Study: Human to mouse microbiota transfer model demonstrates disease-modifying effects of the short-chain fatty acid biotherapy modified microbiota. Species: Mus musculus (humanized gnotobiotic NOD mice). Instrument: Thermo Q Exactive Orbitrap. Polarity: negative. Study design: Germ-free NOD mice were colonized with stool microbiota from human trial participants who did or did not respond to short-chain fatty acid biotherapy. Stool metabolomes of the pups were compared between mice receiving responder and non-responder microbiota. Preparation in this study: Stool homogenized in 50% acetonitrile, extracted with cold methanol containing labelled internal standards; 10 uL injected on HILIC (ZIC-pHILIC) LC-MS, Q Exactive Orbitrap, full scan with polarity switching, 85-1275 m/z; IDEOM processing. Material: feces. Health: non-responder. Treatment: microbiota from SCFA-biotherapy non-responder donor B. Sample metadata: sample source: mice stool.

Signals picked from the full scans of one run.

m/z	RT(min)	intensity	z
302.1718	5.32	9.5e5	-
372.2144	5.32	7.7e5	-
377.2180	5.32	5.6e5	-
283.0822	5.32	5.1e5	-
153.0192	5.32	4.6e5	-
509.2179	5.32	4.5e5	-
367.1593	5.32	4.1e5	-
368.1345	5.32	3.2e5	-
491.3667	5.32	3.0e5	-
303.0897	5.34	1.8e6	-
363.1451	5.34	6.4e5	-
341.0871	5.34	5.4e5	-
252.0597	5.34	5.3e5	-
323.1407	5.34	5.1e5	-
337.0922	5.34	4.9e5	-
240.0875	5.34	4.7e5	-
265.0716	5.34	4.6e5	-
459.3755	5.34	4.1e5	-
620.4238	5.34	3.9e5	-
345.1349	5.34	3.6e5	-
216.0335	5.34	3.4e5	-
285.1348	5.35	6.3e5	-
276.0882	5.35	4.1e5	-
335.1250	5.35	3.8e5	-
250.1077	5.35	3.7e5	-
301.1438	5.37	1.0e6	-
294.0979	5.37	8.4e5	-
199.1085	5.37	4.9e5	-
226.1082	5.37	4.3e5	-
230.1031	5.37	4.1e5	-
336.1563	5.37	3.9e5	-
350.1236	5.37	3.1e5	-
271.1185	5.37	2.8e5	-
313.1652	5.37	2.7e5	-
184.0977	5.38	5.6e5	-
280.0825	5.38	4.9e5	-
405.0489	5.38	4.8e5	-
299.0744	5.38	3.4e5	-
207.0120	5.38	3.1e5	-
486.2230	5.38	2.5e5	-
